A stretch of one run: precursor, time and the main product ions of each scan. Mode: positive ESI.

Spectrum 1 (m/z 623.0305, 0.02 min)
```text
287.950	0.044
289.940	0.069
291.940	0.051
311.952	0.040
331.955	0.124
351.961	0.088
352.949	0.052
353.954	0.047
373.965	0.041
393.972	0.241
395.969	0.053
413.976	0.145
415.971	0.133
455.989	0.169
457.987	0.059
475.997	0.198
477.989	0.342
478.985	0.051
540.007	1.000
541.011	0.092
558.020	0.336
623.034	0.954
```

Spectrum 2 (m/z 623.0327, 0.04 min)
```text
245.937	0.041
289.945	0.059
290.927	0.053
331.953	0.083
333.951	0.058
351.958	0.070
353.961	0.051
373.964	0.041
393.971	0.223
413.979	0.141
415.970	0.116
455.990	0.179
457.985	0.060
475.991	0.227
477.988	0.367
478.988	0.048
539.892	0.044
540.006	1.000
541.008	0.093
558.017	0.318
623.032	0.877
```

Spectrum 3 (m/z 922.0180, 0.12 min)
```text
301.088	0.057
301.128	0.054
435.920	0.052
512.137	0.055
644.007	0.052
922.010	1.000
```

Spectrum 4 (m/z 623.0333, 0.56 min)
```text
125.995	0.047
204.971	0.040
269.936	0.044
287.948	0.050
289.941	0.064
290.924	0.043
291.940	0.058
329.958	0.051
331.952	0.132
333.947	0.051
351.960	0.082
352.947	0.040
353.950	0.045
373.966	0.062
393.972	0.245
395.966	0.045
413.976	0.178
415.970	0.133
455.988	0.186
457.983	0.069
475.994	0.220
477.989	0.359
478.983	0.061
539.903	0.057
540.005	1.000
541.009	0.132
558.019	0.373
559.020	0.052
623.031	0.950
```

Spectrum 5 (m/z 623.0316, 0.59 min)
```text
269.937	0.056
287.950	0.046
289.947	0.061
290.931	0.051
291.940	0.044
331.953	0.124
349.964	0.044
351.962	0.119
353.954	0.054
393.970	0.200
395.968	0.042
413.975	0.179
415.971	0.137
455.987	0.206
457.985	0.084
475.995	0.226
477.988	0.405
478.990	0.066
540.006	1.000
541.000	0.114
558.018	0.337
623.034	0.980
```

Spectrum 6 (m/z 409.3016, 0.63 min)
```text
154.161	0.042
236.237	1.000
237.241	0.139
281.300	0.257
350.230	0.048
```

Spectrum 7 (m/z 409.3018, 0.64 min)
```text
236.180	0.044
236.236	1.000
237.238	0.240
281.270	0.057
281.297	0.109
```

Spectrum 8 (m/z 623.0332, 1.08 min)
```text
269.937	0.042
287.948	0.048
289.944	0.063
290.929	0.042
329.956	0.051
331.953	0.096
333.950	0.046
351.963	0.085
353.953	0.051
373.969	0.043
393.971	0.226
413.975	0.138
415.973	0.125
455.989	0.185
457.982	0.058
475.988	0.218
477.989	0.379
540.006	1.000
541.011	0.109
558.021	0.340
559.022	0.042
623.033	0.938
```

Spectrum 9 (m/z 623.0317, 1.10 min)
```text
287.945	0.048
289.942	0.063
290.932	0.049
291.938	0.056
329.954	0.045
331.954	0.130
333.949	0.055
351.964	0.081
353.954	0.049
391.975	0.056
393.969	0.221
413.976	0.126
414.968	0.043
415.971	0.130
455.986	0.256
457.986	0.073
475.995	0.232
477.991	0.367
540.006	1.000
541.008	0.144
558.017	0.309
623.030	0.844
```

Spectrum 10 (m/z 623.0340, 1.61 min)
```text
289.942	0.055
291.935	0.054
331.955	0.112
333.955	0.042
351.961	0.099
373.965	0.065
393.971	0.216
413.977	0.138
415.972	0.132
416.958	0.041
455.988	0.200
457.983	0.086
475.992	0.226
477.988	0.410
478.988	0.054
540.006	1.000
541.010	0.136
558.020	0.386
623.034	0.956
```

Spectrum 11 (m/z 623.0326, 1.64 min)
```text
287.947	0.045
289.945	0.059
309.953	0.048
331.955	0.119
351.958	0.084
353.955	0.054
373.965	0.051
393.972	0.212
395.968	0.042
413.977	0.147
415.972	0.142
455.986	0.189
457.983	0.056
475.997	0.234
477.990	0.372
478.987	0.043
540.005	1.000
541.012	0.128
558.016	0.349
559.019	0.043
623.032	0.890
```

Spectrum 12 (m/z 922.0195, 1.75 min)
```text
299.134	0.058
301.112	0.047
301.135	0.106
350.053	0.050
393.088	0.050
602.010	0.060
922.021	1.000
```

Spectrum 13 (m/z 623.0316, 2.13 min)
```text
125.991	0.040
269.940	0.049
287.947	0.041
289.944	0.076
311.949	0.046
331.954	0.120
333.949	0.042
351.959	0.088
353.954	0.051
373.961	0.044
393.970	0.236
413.977	0.145
415.973	0.145
455.987	0.202
457.980	0.064
475.991	0.256
477.988	0.353
478.988	0.053
540.005	1.000
541.007	0.122
558.015	0.326
559.022	0.042
623.032	0.899
```

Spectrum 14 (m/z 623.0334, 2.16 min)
```text
125.991	0.044
287.948	0.052
289.944	0.076
290.929	0.044
291.938	0.052
329.962	0.043
331.956	0.126
333.949	0.050
351.957	0.079
353.957	0.061
373.968	0.043
393.971	0.226
395.965	0.040
411.976	0.041
413.977	0.146
415.972	0.149
455.987	0.206
457.981	0.065
475.995	0.224
477.989	0.374
478.979	0.055
540.005	1.000
541.010	0.121
558.017	0.347
559.016	0.048
623.033	0.916
```

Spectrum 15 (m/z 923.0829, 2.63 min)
```text
279.094	0.063
301.071	1.000
302.040	0.043
302.078	0.191
303.070	0.063
```

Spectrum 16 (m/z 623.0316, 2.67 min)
```text
287.946	0.063
289.943	0.075
291.932	0.057
329.961	0.045
331.952	0.097
349.963	0.042
351.960	0.062
373.968	0.041
393.971	0.289
395.972	0.044
413.976	0.150
415.970	0.168
455.987	0.217
457.984	0.049
475.992	0.217
477.989	0.421
540.006	1.000
541.005	0.122
558.017	0.338
559.026	0.042
623.033	0.922
```

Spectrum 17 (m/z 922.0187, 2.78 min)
```text
301.075	0.263
303.076	0.065
366.813	0.064
396.930	0.052
763.527	0.064
922.016	1.000
```

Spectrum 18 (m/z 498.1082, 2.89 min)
```text
126.022	0.107
133.100	0.052
145.107	0.074
148.008	0.110
182.056	0.077
197.031	0.082
197.079	1.000
198.084	0.226
199.156	0.049
215.107	0.056
218.108	0.052
241.208	0.071
277.036	0.374
288.128	0.055
293.091	0.049
357.226	0.049
462.280	0.050
```

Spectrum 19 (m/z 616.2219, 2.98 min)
```text
148.005	1.000
335.226	0.067
336.248	0.056
357.181	0.061
357.208	0.079
375.214	0.098
376.211	0.044
462.269	0.044
466.237	0.052
482.158	0.065
482.234	0.291
483.240	0.142
498.188	0.069
500.249	0.077
540.000	0.058
```

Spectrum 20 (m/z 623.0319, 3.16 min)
```text
125.993	0.051
274.934	0.044
289.946	0.069
329.956	0.059
331.953	0.116
351.960	0.103
353.955	0.062
373.967	0.058
393.972	0.250
413.979	0.165
415.973	0.182
455.988	0.230
457.985	0.090
475.994	0.286
477.990	0.427
478.991	0.062
540.006	1.000
541.007	0.127
558.015	0.359
559.019	0.041
623.034	0.964
```

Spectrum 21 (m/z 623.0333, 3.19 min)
```text
125.993	0.050
269.940	0.063
287.948	0.045
289.941	0.082
290.930	0.046
292.923	0.042
309.952	0.042
311.949	0.045
329.954	0.061
331.951	0.116
351.960	0.115
352.949	0.040
353.953	0.041
373.963	0.066
393.970	0.260
395.969	0.043
413.979	0.156
415.977	0.146
455.987	0.216
457.990	0.053
475.995	0.285
477.989	0.382
478.979	0.054
540.006	1.000
541.013	0.136
558.017	0.377
559.022	0.057
623.032	0.889
```

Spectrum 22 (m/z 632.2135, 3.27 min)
```text
147.948	0.046
148.005	1.000
149.009	0.062
150.139	0.047
157.105	0.060
241.096	0.059
304.966	0.051
307.203	0.048
331.175	0.062
333.207	0.055
333.231	0.052
355.202	0.054
372.227	0.047
373.217	0.063
391.222	0.100
409.230	0.076
480.209	0.083
482.241	0.047
498.189	0.057
498.234	0.115
499.212	0.046
500.227	0.053
516.237	0.103
517.232	0.054
518.236	0.047
518.272	0.057
520.238	0.055
534.255	0.092
536.242	0.062
538.179	0.059
550.213	0.086
556.223	0.051
```

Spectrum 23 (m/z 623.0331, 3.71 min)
```text
269.939	0.053
287.949	0.043
289.945	0.060
309.954	0.044
311.950	0.043
329.959	0.051
331.954	0.116
351.960	0.093
353.955	0.046
373.965	0.044
393.971	0.249
395.964	0.062
413.975	0.149
415.973	0.136
455.983	0.181
457.979	0.075
475.994	0.259
477.988	0.377
478.981	0.048
540.005	0.997
541.009	0.115
558.019	0.396
559.027	0.046
623.033	1.000
```

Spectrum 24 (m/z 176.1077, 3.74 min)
```text
96.049	0.044
104.051	0.091
105.056	0.085
106.068	0.104
110.061	0.102
118.064	0.045
119.051	0.045
120.047	0.515
121.047	0.059
132.087	0.039
137.011	0.071
137.048	0.527
138.048	0.037
176.108	1.000
```

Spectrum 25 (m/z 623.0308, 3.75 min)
```text
269.939	0.043
287.947	0.062
289.944	0.086
290.930	0.052
291.940	0.049
329.960	0.043
331.952	0.110
333.951	0.052
351.959	0.086
352.944	0.045
353.954	0.054
393.971	0.259
395.964	0.048
413.975	0.145
415.974	0.164
455.987	0.178
457.987	0.066
475.995	0.214
477.990	0.359
478.988	0.052
540.007	1.000
541.011	0.122
558.016	0.318
559.019	0.047
623.033	0.933
```

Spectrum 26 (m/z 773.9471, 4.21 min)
```text
337.251	0.171
338.254	0.042
462.265	1.000
463.269	0.314
464.269	0.087
480.276	0.433
481.280	0.134
482.278	0.042
498.287	0.291
499.290	0.093
516.297	0.113
```

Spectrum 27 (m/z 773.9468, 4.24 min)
```text
337.252	0.166
338.255	0.044
462.266	1.000
463.269	0.299
464.269	0.084
480.276	0.440
481.280	0.138
482.278	0.043
498.287	0.273
499.292	0.089
516.299	0.099
```

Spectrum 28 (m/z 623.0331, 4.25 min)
```text
289.944	0.073
291.936	0.053
311.947	0.041
329.960	0.041
331.954	0.101
333.948	0.049
351.958	0.082
353.954	0.049
373.959	0.048
393.972	0.212
395.963	0.046
413.975	0.149
415.973	0.145
416.961	0.045
455.986	0.209
457.983	0.062
475.994	0.237
477.989	0.416
478.989	0.059
540.007	1.000
541.010	0.132
558.018	0.332
623.032	0.965
```

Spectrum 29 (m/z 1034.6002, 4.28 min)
```text
337.251	0.131
462.266	1.000
463.269	0.320
464.267	0.099
480.276	0.486
481.280	0.161
482.279	0.049
498.287	0.305
499.291	0.102
516.298	0.113
1031.597	0.049
```

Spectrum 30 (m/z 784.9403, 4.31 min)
```text
319.247	0.042
337.252	0.174
338.258	0.053
413.267	0.112
462.266	1.000
463.269	0.319
464.265	0.106
480.278	0.434
481.283	0.112
482.275	0.062
484.217	0.042
498.286	0.238
499.291	0.099
502.261	0.131
503.268	0.048
516.295	0.074
520.271	0.204
521.273	0.073
538.154	0.047
538.279	0.969
539.286	0.320
540.284	0.171
```

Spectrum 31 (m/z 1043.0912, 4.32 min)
```text
337.258	0.044
462.264	0.708
463.268	0.194
464.259	0.060
480.273	0.559
481.220	0.058
481.284	0.180
482.280	0.072
498.288	0.786
499.289	0.181
500.297	0.079
516.299	0.444
517.300	0.132
518.291	0.041
520.267	0.065
538.182	0.056
538.281	1.000
539.207	0.042
539.285	0.305
540.287	0.166
541.281	0.041
1031.587	0.299
1032.589	0.178
1033.601	0.145
```

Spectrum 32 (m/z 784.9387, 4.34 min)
```text
208.069	0.049
319.233	0.058
337.244	0.137
395.253	0.105
413.260	0.133
462.177	0.079
462.268	0.816
463.219	0.062
463.266	0.282
464.277	0.047
480.282	0.435
481.280	0.121
498.209	0.053
498.284	0.229
499.284	0.083
502.264	0.126
516.294	0.070
520.275	0.236
521.272	0.099
538.147	0.055
538.279	1.000
539.284	0.277
540.279	0.128
541.280	0.045
560.262	0.048
```

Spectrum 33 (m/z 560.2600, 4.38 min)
```text
108.015	0.032
148.009	0.023
159.113	0.018
207.991	0.018
241.152	0.020
337.249	0.019
410.182	0.019
481.274	0.016
504.237	0.021
506.196	0.026
522.223	0.019
524.247	0.027
540.215	0.026
542.242	0.018
554.240	0.028
557.268	0.035
558.247	0.028
560.265	1.000
```

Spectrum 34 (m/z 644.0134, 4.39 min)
```text
229.009	0.054
320.225	0.116
337.246	0.073
462.260	0.108
554.105	0.069
554.244	1.000
555.242	0.340
556.267	0.076
557.234	0.061
560.264	0.076
572.219	0.094
572.263	0.268
573.260	0.077
644.004	0.330
```

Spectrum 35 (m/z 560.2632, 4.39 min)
```text
95.085	0.016
126.026	0.035
131.089	0.026
181.160	0.017
184.066	0.018
191.141	0.018
210.132	0.016
253.183	0.019
261.107	0.016
280.147	0.017
291.221	0.015
319.212	0.015
393.315	0.014
436.283	0.018
492.933	0.015
506.213	0.017
522.212	0.015
524.228	0.018
536.231	0.029
554.233	0.044
555.251	0.015
556.238	0.017
557.281	0.015
558.237	0.060
558.307	0.015
560.262	1.000
```

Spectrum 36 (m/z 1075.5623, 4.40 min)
```text
337.247	0.109
462.200	0.047
462.266	0.206
463.280	0.042
480.280	0.098
481.262	0.043
481.288	0.071
499.291	0.043
502.259	0.091
504.324	0.045
520.240	0.092
521.306	0.051
538.245	0.200
538.282	0.332
539.209	0.052
539.294	0.106
540.293	0.114
542.221	0.060
554.236	0.053
560.267	1.000
561.182	0.061
561.258	0.280
562.273	0.118
1057.550	0.049
1058.542	0.040
```

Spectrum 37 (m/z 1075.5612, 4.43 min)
```text
126.016	0.049
337.250	0.112
413.267	0.049
462.267	0.405
463.241	0.055
464.227	0.051
464.264	0.081
480.269	0.188
481.282	0.055
498.282	0.108
501.226	0.049
502.267	0.049
516.325	0.043
520.222	0.078
520.271	0.114
521.256	0.065
521.291	0.043
522.310	0.049
538.284	0.325
539.275	0.101
540.249	0.095
540.289	0.050
542.257	0.099
560.086	0.044
560.159	0.064
560.261	1.000
561.275	0.323
562.257	0.115
563.278	0.052
566.209	0.040
1057.523	0.042
1075.572	0.079
```

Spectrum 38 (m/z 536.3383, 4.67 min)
```text
144.096	0.121
148.008	0.329
149.141	0.091
159.090	0.112
159.113	0.131
163.145	0.187
181.085	0.103
187.132	0.098
189.163	0.127
199.151	0.137
201.164	0.123
210.042	0.087
213.166	0.143
215.182	0.121
218.009	0.139
227.087	0.087
227.168	0.086
243.176	0.121
253.207	0.145
322.144	0.100
342.182	0.088
377.244	0.110
395.280	0.121
413.270	0.128
484.238	0.129
486.256	0.116
487.261	0.091
500.185	0.110
500.237	0.091
502.227	0.335
503.236	0.239
518.295	0.121
520.081	0.109
520.237	1.000
521.239	0.100
522.244	0.087
```

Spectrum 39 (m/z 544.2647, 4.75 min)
```text
135.107	0.028
208.054	0.036
225.151	0.036
250.172	0.046
251.156	0.032
299.119	0.031
316.189	0.310
317.191	0.125
351.169	0.032
413.295	0.067
419.902	0.028
493.999	0.030
524.226	0.031
525.232	0.028
526.241	0.027
542.251	0.068
544.269	1.000
```

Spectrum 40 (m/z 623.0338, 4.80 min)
```text
269.936	0.048
287.947	0.045
289.944	0.065
291.944	0.051
309.957	0.040
311.945	0.045
329.957	0.043
331.952	0.118
333.954	0.042
351.963	0.087
352.945	0.054
373.963	0.039
393.972	0.207
395.968	0.054
413.978	0.136
415.969	0.145
416.962	0.042
455.988	0.200
457.987	0.066
475.995	0.202
477.991	0.337
478.996	0.063
540.006	0.972
541.006	0.094
558.019	0.320
559.024	0.050
623.035	1.000
```

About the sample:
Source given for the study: animalia
Instrument: maXis
Preparation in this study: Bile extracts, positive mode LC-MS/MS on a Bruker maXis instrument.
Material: bile
Method: positive mode LC-MS/MS, maXis
Dataset: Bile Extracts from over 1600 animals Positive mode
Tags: Bile Acids, Animals, Bile Salts
MassIVE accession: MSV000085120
